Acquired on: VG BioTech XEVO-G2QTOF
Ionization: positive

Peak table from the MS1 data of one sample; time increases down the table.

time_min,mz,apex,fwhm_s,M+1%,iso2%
5.77,158.957,6.1e2,1,-,-
5.78,111.020,9.3e2,3,-,-
5.78,691.206,8.3e2,1,-,-
5.79,112.018,5.0e2,2,-,-
5.79,158.961,8.4e2,12,-,-
5.79,598.203,1.0e3,1,-,-
5.79,599.205,6.7e2,2,34,-
5.80,512.194,7.1e2,1,-,-
5.80,510.175,1.1e3,0,-,-
5.80,484.219,7.9e2,1,-,-
5.81,527.203,4.6e2,1,-,-
5.81,675.231,1.1e3,1,-,-
5.81,650.211,6.5e2,1,-,-
5.82,639.186,5.8e2,1,-,-
5.82,747.140,5.2e2,1,-,-
5.82,598.221,4.8e2,1,-,-
5.82,612.184,6.0e2,1,-,-
5.82,1120.394,4.9e2,1,-,-
5.82,1140.356,6.4e2,1,-,-
5.82,675.243,6.3e2,1,-,-
5.82,591.149,4.8e2,4,-,-
5.82,656.222,4.4e2,2,-,-
5.83,747.127,5.0e2,3,-,-
5.83,1217.321,1.2e3,0,-,-
5.83,597.184,9.9e2,1,-,-
5.83,1121.352,7.6e2,1,-,-
5.83,1021.410,5.0e2,1,-,-
5.83,639.199,5.2e2,1,-,-
5.84,1140.374,1.2e3,1,-,-
5.84,1040.392,5.8e2,2,52,-
5.84,1141.360,5.5e2,1,-,-
5.84,612.149,6.5e2,1,-,-
5.84,1021.373,1.1e3,2,-,-
5.84,630.278,8.0e2,1,30,-
5.84,915.463,5.5e2,1,-,-
5.84,631.375,4.6e2,1,-,-
5.84,612.268,4.3e2,2,-,-
5.85,459.167,8.2e2,3,-,-
5.85,365.329,4.6e2,1,-,-
5.85,651.193,1.1e3,6,-,-
5.85,493.185,8.7e2,3,-,-
5.85,648.292,8.5e2,1,42,-
5.85,509.176,7.8e2,1,37,-
5.85,632.389,5.5e2,1,-,-
5.85,897.445,4.7e2,1,-,-
5.85,648.273,9.4e2,1,20,-
5.86,591.159,6.3e2,1,-,-
5.86,1140.381,1.4e3,0,44,-
5.86,365.321,1.0e3,2,-,-
5.86,383.330,7.0e2,1,-,-
5.86,1219.334,6.6e2,2,-,-
5.86,1122.361,6.0e2,1,-,-
5.86,631.387,1.1e3,3,-,-
5.86,493.194,4.9e2,1,-,-
5.87,365.316,6.7e2,2,-,-
5.87,1217.347,8.3e2,1,-,-
5.87,674.236,4.9e2,1,-,-
5.87,1219.355,4.7e2,1,-,-
5.87,1140.348,9.7e2,1,-,-
5.87,1021.364,6.6e2,1,-,-
5.88,1040.415,7.0e2,0,-,-
5.88,1022.370,5.4e2,1,-,-
5.88,459.166,1.0e3,2,27,-
5.88,1218.286,4.8e2,1,-,-
5.88,1040.399,6.5e2,1,-,-
5.89,539.209,1.3e3,2,32,-
5.89,643.385,6.7e2,2,-,-
5.89,513.208,5.6e2,1,-,-
5.89,1021.401,8.6e2,2,-,-
5.89,673.210,4.7e2,0,-,-
5.90,1121.371,8.5e2,1,-,-
5.90,660.242,6.5e2,1,-,-
5.90,673.221,8.6e2,0,-,-
5.90,747.139,6.6e2,5,-,-
5.90,633.294,5.0e2,1,-,-
5.91,1120.326,6.3e2,2,67,-
5.91,527.192,1.2e3,3,-,-
5.91,1022.384,5.1e2,1,-,-
5.91,692.219,1.3e3,2,31,9
5.91,1298.382,7.6e2,2,56,-
5.91,527.206,5.2e2,1,-,-
5.92,633.284,4.7e2,2,-,-
5.93,1138.328,8.7e2,1,-,-
5.93,512.194,9.1e2,2,-,-
5.93,527.176,4.8e2,1,-,-
5.94,673.204,4.4e2,1,-,-
5.94,672.231,8.5e2,1,-,-
5.94,650.198,8.3e2,1,-,-
5.94,691.215,1.4e3,1,-,-
5.95,163.037,4.6e2,1,-,-
5.95,692.222,5.7e2,1,-,-
5.95,643.393,5.6e2,1,35,-
5.95,909.435,4.3e2,1,-,-
5.96,672.202,7.2e2,1,-,-
5.97,111.022,8.0e2,1,-,-
5.97,600.300,5.0e2,1,-,-
5.97,691.227,7.7e2,1,40,-
5.97,610.185,1.3e3,1,-,-
5.97,564.187,5.5e2,1,-,-
5.97,163.041,4.7e2,3,-,-
5.99,564.199,7.6e2,2,58,-
5.99,662.247,5.3e2,1,-,-
5.99,662.263,1.1e3,2,-,-
5.99,691.207,4.4e2,1,39,-
5.99,158.962,7.4e2,3,11,-
6.00,511.178,6.9e2,1,-,-
6.00,572.241,5.6e2,1,-,-
6.01,691.223,5.1e2,1,-,-
6.01,662.277,6.5e2,2,-,-
6.02,112.017,5.3e2,4,-,-
6.03,1017.358,4.6e2,1,-,-
6.03,303.567,5.0e2,1,-,-
6.03,572.257,1.2e3,1,-,-
6.03,511.200,1.1e3,1,-,-
6.03,379.340,8.3e2,1,-,-
6.03,545.237,5.5e2,1,-,-
6.04,545.216,9.4e2,1,-,-
6.04,397.347,5.6e2,1,-,-
6.04,523.227,5.3e2,1,-,-
6.04,929.478,6.0e2,1,46,-
6.04,572.248,1.1e3,1,-,-
6.05,523.212,4.6e2,1,-,-
6.05,211.135,7.0e2,1,-,-
6.06,572.261,5.7e2,1,-,-
6.07,622.198,6.4e2,1,-,-
6.07,527.184,4.7e2,1,-,-
6.07,492.178,5.2e2,1,-,-
6.08,628.238,5.0e2,1,-,-
6.09,527.194,7.3e2,2,-,-
6.09,628.257,1.3e3,2,-,-
6.09,624.214,9.1e2,1,-,-
6.09,622.216,8.9e2,2,-,-
6.09,497.236,6.4e2,3,-,-
6.10,624.184,7.5e2,1,-,-
6.10,622.203,1.2e3,3,-,-
6.11,622.190,1.1e3,2,-,-
6.11,628.265,1.0e3,1,-,-
6.11,158.961,9.0e2,9,-,-
6.12,625.196,6.3e2,1,-,-
6.12,130.966,4.4e2,2,-,-
6.12,574.248,4.4e2,1,-,-
6.12,539.210,1.0e3,2,-,-
6.13,158.959,7.1e2,1,-,-
6.13,624.205,1.3e3,2,-,-
6.15,622.192,5.4e2,1,-,-
6.16,400.364,5.3e2,1,-,-
6.16,634.298,5.8e2,2,-,-
6.16,112.017,6.2e2,4,-,-
6.17,616.291,5.0e2,2,-,-
6.17,625.255,4.8e2,2,37,-
6.18,509.175,4.7e2,1,33,-
6.18,634.308,6.1e2,3,-,-
6.19,650.294,4.4e2,1,-,-
6.19,226.180,1.1e3,2,14,-
6.19,158.961,1.0e3,8,-,-
6.19,688.258,9.5e2,2,-,-
6.19,467.242,6.3e2,3,-,-
6.20,512.201,9.1e2,3,25,-
6.20,688.246,7.4e2,2,-,-
6.20,546.235,7.6e2,1,-,-
6.20,688.271,8.7e2,3,-,-
6.21,512.191,5.1e2,1,-,-
6.21,623.213,5.2e2,1,-,-
6.21,512.208,5.5e2,2,51,-
6.22,546.246,5.0e2,1,-,-
6.22,541.207,7.6e2,2,-,-
6.22,650.309,6.4e2,3,-,-
6.22,650.281,4.6e2,1,-,-
6.23,634.316,5.1e2,1,-,-
6.23,677.246,4.7e2,1,-,-
6.24,541.214,8.8e2,2,27,-
6.24,650.295,4.4e2,2,-,-
6.26,1347.443,8.8e2,2,-,-
6.26,712.166,5.2e2,2,-,-
6.26,406.611,4.3e2,2,-,-
6.27,692.249,6.1e2,3,32,-
6.28,712.190,7.6e2,3,-,-
6.28,691.271,5.1e2,2,-,-
6.28,712.180,5.7e2,1,-,-
6.30,708.355,6.8e2,1,14,-
6.31,707.342,6.2e2,1,-,-
6.31,545.217,5.4e2,1,-,-
6.32,545.210,7.3e2,1,-,-
6.32,1070.421,5.5e2,1,-,-
6.33,511.185,1.1e3,3,14,-
6.33,1091.334,6.0e2,1,62,-
6.33,674.241,5.9e2,1,-,-
6.33,158.964,4.4e2,1,-,-
6.33,511.197,5.5e2,1,-,-
6.33,1071.407,6.2e2,3,-,-
6.34,1070.374,4.5e2,1,-,-
6.35,545.238,5.5e2,1,-,-
6.35,572.241,1.0e3,2,-,-
6.35,572.264,4.6e2,1,-,-
6.35,545.213,6.9e2,1,-,-
6.36,565.147,9.9e2,1,-,-
6.37,510.176,1.0e3,1,-,-
6.37,545.225,7.3e2,1,-,-
6.37,112.017,7.7e2,2,-,-
6.39,509.181,1.3e3,1,-,-
6.41,158.961,8.8e2,15,-,-
6.41,654.283,4.9e2,1,-,-
6.41,672.278,1.4e3,1,-,-
6.42,689.313,8.5e2,1,-,-
6.42,529.217,7.4e2,1,-,-
6.42,654.258,6.1e2,1,-,-
6.42,276.621,6.1e2,0,-,-
6.42,565.210,5.2e2,1,-,-
6.42,710.238,1.1e3,1,-,-
6.42,655.271,5.1e2,1,-,-
6.43,470.198,4.3e2,2,-,-
6.43,509.180,4.6e2,1,-,-
6.43,655.280,6.9e2,2,-,-
6.43,673.278,4.9e2,1,-,-
6.44,654.273,1.2e3,2,-,-
6.44,511.206,5.5e2,1,-,-
6.44,710.247,1.2e3,1,-,-
6.44,625.253,1.1e3,1,41,8
6.44,297.628,4.5e2,2,-,-
6.45,654.294,4.3e2,1,-,-
6.45,676.232,6.4e2,3,-,-
6.45,307.170,4.4e2,2,-,-
6.45,672.300,5.7e2,1,-,-
6.46,158.956,5.6e2,1,-,-
6.46,654.283,4.7e2,1,-,-
6.46,672.272,5.4e2,1,-,-
6.47,709.385,4.7e2,1,-,-
6.47,594.264,4.5e2,1,-,-
6.48,675.220,6.0e2,1,-,-
6.49,709.386,4.5e2,1,-,-
6.51,153.128,4.5e2,2,-,-
6.52,110.019,6.3e2,2,-,-
6.53,277.217,4.6e2,1,21,-
6.55,277.216,4.6e2,1,-,-
6.59,475.174,4.4e2,1,32,-
6.60,303.573,4.5e2,1,-,-
6.60,529.212,1.2e3,1,-,-
6.60,304.578,4.6e2,1,-,-
6.60,1037.365,6.2e2,1,-,-
6.61,325.087,1.2e3,5,-,-
6.61,1022.397,7.0e2,1,-,-
6.61,475.176,9.5e2,1,-,-
6.61,316.105,6.5e2,3,-,-
6.61,496.195,5.3e2,2,-,-
6.61,556.253,9.6e2,3,30,-
6.61,513.204,6.0e2,3,-,-
6.61,547.153,4.6e2,3,76,-
6.62,333.587,4.9e2,1,-,-
6.62,326.087,6.4e2,4,-,-
6.62,538.162,5.0e2,2,-,-
6.62,1039.378,6.0e2,1,-,-
6.62,431.180,4.6e2,0,-,-
6.62,334.076,6.1e2,1,-,-
6.62,1039.414,4.8e2,1,-,-
6.62,1019.362,4.4e2,2,-,-
6.62,544.220,9.2e2,2,-,-
6.62,568.217,7.4e2,4,-,-
6.62,325.588,5.8e2,2,-,-
6.63,1039.389,5.3e2,1,-,-
6.63,1054.386,4.6e2,1,35,-
6.63,303.580,4.6e2,1,-,-
6.63,1021.400,1.2e3,1,-,-
6.63,565.149,9.9e2,2,-,-
6.63,1022.364,6.8e2,1,56,-
6.63,491.169,5.6e2,3,-,-
6.63,450.194,5.6e2,1,-,-
6.63,550.150,7.7e2,1,-,-
6.63,475.166,7.1e2,1,-,-
6.63,496.188,4.8e2,1,26,-
6.64,530.205,8.0e2,2,-,-
6.64,475.183,7.1e2,2,35,-
6.64,1053.364,5.0e2,2,85,-
6.64,332.082,4.6e2,3,-,-
6.64,1037.403,7.2e2,1,-,-
6.64,333.584,5.8e2,3,-,-
6.64,325.593,5.1e2,1,-,-
6.64,544.212,8.2e2,1,-,-
6.65,1021.371,1.3e3,1,-,-
6.65,334.083,5.6e2,4,-,-
6.65,324.098,5.9e2,1,-,-
6.65,316.101,5.0e2,1,-,-
6.65,333.085,1.3e3,4,-,-
6.66,510.173,4.4e2,1,-,-
6.66,550.159,5.6e2,1,-,-
6.67,502.279,5.3e2,2,-,-
6.67,512.205,4.5e2,1,38,-
6.68,468.248,7.9e2,1,-,-
6.69,529.208,6.3e2,1,-,-
6.69,509.178,6.1e2,1,-,-
6.69,651.303,6.0e2,1,20,-
6.69,192.137,5.1e2,1,-,-
6.70,651.311,5.3e2,1,-,-
6.71,163.038,4.7e2,1,-,-
6.73,158.960,8.8e2,10,-,-
6.73,650.305,4.5e2,1,-,-
6.75,541.223,1.2e3,3,-,-
6.75,558.251,8.1e2,3,-,-
6.75,493.193,5.5e2,1,-,-
6.75,542.233,4.4e2,3,-,-
6.76,579.180,4.4e2,3,-,-
6.78,509.181,1.0e3,3,39,-
6.82,110.020,4.9e2,1,-,-
6.84,158.963,6.4e2,3,-,-
6.84,509.170,4.6e2,1,-,-
6.85,186.957,4.5e2,1,-,-
6.86,509.183,5.6e2,2,-,-
6.90,184.985,4.3e2,0,-,-
6.91,228.190,4.8e2,1,-,-
6.92,158.956,4.5e2,1,-,-
6.94,184.982,4.7e2,2,-,-
6.95,228.191,5.7e2,1,-,-
6.97,158.153,7.2e2,3,11,-
7.03,158.961,8.3e2,9,-,-
7.06,158.960,7.4e2,3,-,-
7.07,158.963,7.2e2,1,13,-
7.09,184.985,5.0e2,4,-,-
7.10,158.961,7.8e2,1,-,-
7.16,110.019,4.3e2,3,-,-
7.34,110.021,4.3e2,3,-,-
7.34,230.249,5.2e2,1,-,-
7.35,230.247,5.6e2,2,-,-
7.35,139.988,4.6e2,1,-,-
7.37,634.306,1.1e3,3,-,-
7.38,635.310,4.6e2,2,-,-
7.39,184.986,6.4e2,1,-,-
7.46,158.962,7.7e2,2,-,-
7.48,158.959,5.6e2,1,-,-
7.51,110.020,4.4e2,3,-,-
7.51,235.167,4.7e2,1,-,-
7.53,235.171,5.5e2,1,-,-
7.54,316.285,8.8e2,3,-,-
7.59,163.039,4.3e2,4,-,-
7.64,158.961,6.9e2,3,-,-
7.67,111.521,5.0e2,2,-,-
7.69,304.568,5.3e2,2,-,-
7.70,345.604,5.3e2,1,-,-
7.70,1038.410,4.5e2,1,-,-
7.71,324.088,6.7e2,4,-,-
7.71,308.612,4.4e2,2,-,-
7.71,550.153,7.2e2,2,-,-
7.71,308.118,6.5e2,1,-,-
7.71,316.102,9.9e2,4,-,-
7.72,1049.354,5.5e2,2,-,-
7.72,553.229,5.0e2,1,-,-
7.72,305.572,4.6e2,2,-,-
7.72,172.169,7.0e2,3,-,-
7.72,1059.338,6.7e2,2,59,-
7.72,1050.361,7.5e2,0,46,-
7.72,475.175,4.3e2,1,-,-
7.72,325.590,1.0e3,4,-,-
7.73,529.235,6.5e2,3,17,-
7.73,326.588,4.3e2,1,-,-
7.73,1038.426,5.5e2,2,70,-
7.73,324.082,6.1e2,1,-,-
7.73,552.223,1.2e3,4,32,-
7.73,345.601,5.8e2,4,-,-
7.73,305.076,4.7e2,2,-,-
7.73,550.165,4.6e2,1,-,-
7.74,305.573,4.8e2,2,-,-
7.74,529.226,8.2e2,3,-,-
7.75,304.575,1.2e3,4,-,-
7.75,1023.376,7.9e2,1,-,-
7.75,514.198,6.0e2,1,-,-
7.75,552.212,7.7e2,1,-,-
7.76,552.225,6.8e2,1,-,-
7.77,326.080,5.2e2,1,-,-
7.78,493.174,5.6e2,1,-,-
7.78,308.109,4.7e2,1,-,-
7.78,111.520,4.5e2,1,-,-
7.79,184.985,6.3e2,5,-,-
7.79,158.961,5.8e2,7,-,-
7.79,512.208,1.1e3,2,-,-
7.87,318.301,8.4e2,3,19,-
7.87,511.181,5.4e2,1,-,-
7.87,318.294,6.3e2,1,-,-
7.89,90.504,4.3e2,2,-,-
7.89,511.199,4.4e2,1,-,-
7.92,90.506,4.6e2,1,-,-
7.95,139.988,4.6e2,2,-,-
7.96,184.985,6.2e2,9,-,-
7.99,158.960,6.2e2,1,-,-
8.00,90.505,4.6e2,1,-,-
8.02,111.520,5.6e2,1,-,-
8.03,163.039,4.7e2,1,-,-
8.08,184.984,5.1e2,2,-,-
8.11,281.247,4.9e2,2,-,-
8.12,139.988,4.6e2,2,-,-
8.13,111.521,4.4e2,3,-,-
8.14,158.961,5.7e2,2,-,-
8.17,184.985,5.7e2,2,-,-
8.18,184.983,5.7e2,2,-,-
8.25,90.507,5.8e2,1,-,-
8.25,158.962,4.7e2,1,-,-
8.25,184.982,4.8e2,2,-,-
8.26,139.987,5.3e2,2,-,-
8.29,90.506,5.3e2,3,-,-
8.37,367.150,5.9e2,3,-,-
8.38,353.268,1.2e3,2,-,-
8.40,353.278,5.7e2,1,-,-
8.41,353.265,8.9e2,1,-,-
